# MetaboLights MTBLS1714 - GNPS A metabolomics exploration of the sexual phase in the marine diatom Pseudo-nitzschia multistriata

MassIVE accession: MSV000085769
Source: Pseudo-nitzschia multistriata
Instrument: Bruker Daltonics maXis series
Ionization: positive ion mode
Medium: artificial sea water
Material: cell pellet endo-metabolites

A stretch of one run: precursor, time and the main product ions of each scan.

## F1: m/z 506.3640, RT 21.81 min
peaks <- data.frame(mz = c(81.074, 95.091, 123.123, 337.249, 338.252, 459.362, 460.365, 461.341, 504.465, 506.363),
  RelativeIntensity = c(11, 3, 21, 100, 18, 50, 16, 4, 5, 32))

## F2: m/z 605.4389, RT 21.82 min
peaks <- data.frame(mz = c(327.207, 357.254, 603.516, 605.440),
  RelativeIntensity = c(4, 2, 4, 100))

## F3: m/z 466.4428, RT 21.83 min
peaks <- data.frame(mz = c(70.033, 84.085, 102.097, 126.098, 144.109, 311.307, 368.367, 369.371, 464.376, 466.443),
  RelativeIntensity = c(5, 6, 21, 10, 27, 11, 100, 23, 6, 19))

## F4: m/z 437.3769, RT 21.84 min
peaks <- data.frame(mz = c(181.128, 182.132, 351.301, 435.398, 437.377),
  RelativeIntensity = c(100, 12, 2, 2, 77))

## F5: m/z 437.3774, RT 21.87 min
peaks <- data.frame(mz = c(181.128, 182.132, 351.301, 435.395, 437.377),
  RelativeIntensity = c(92, 10, 4, 3, 100))

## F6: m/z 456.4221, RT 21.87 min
peaks <- data.frame(mz = c(124.119, 142.130, 143.133, 174.157, 175.160, 283.275, 284.278, 316.297, 356.331, 456.422),
  RelativeIntensity = c(6, 100, 8, 53, 7, 35, 7, 5, 10, 24))

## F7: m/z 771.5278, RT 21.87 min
peaks <- data.frame(mz = c(85.033, 97.034, 226.961, 491.279, 493.296, 769.161, 771.528),
  RelativeIntensity = c(3, 3, 6, 2, 3, 3, 100))

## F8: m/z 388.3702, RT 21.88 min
peaks <- data.frame(mz = c(386.311, 388.371),
  RelativeIntensity = c(5, 100))

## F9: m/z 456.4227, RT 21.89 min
peaks <- data.frame(mz = c(100.081, 124.118, 142.130, 143.133, 174.157, 175.160, 283.275, 284.279, 356.331, 456.423),
  RelativeIntensity = c(5, 5, 100, 9, 49, 5, 30, 6, 9, 20))

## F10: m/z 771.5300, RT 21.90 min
peaks <- data.frame(mz = c(90.982, 226.961, 362.941, 769.162, 771.528),
  RelativeIntensity = c(4, 9, 4, 5, 100))

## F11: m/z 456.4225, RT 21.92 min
peaks <- data.frame(mz = c(124.118, 142.130, 143.133, 174.157, 175.161, 283.275, 284.279, 316.298, 356.330, 456.422),
  RelativeIntensity = c(5, 100, 8, 52, 5, 32, 6, 4, 10, 20))

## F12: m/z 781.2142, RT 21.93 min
peaks <- data.frame(mz = c(73.051, 781.213),
  RelativeIntensity = c(2, 100))
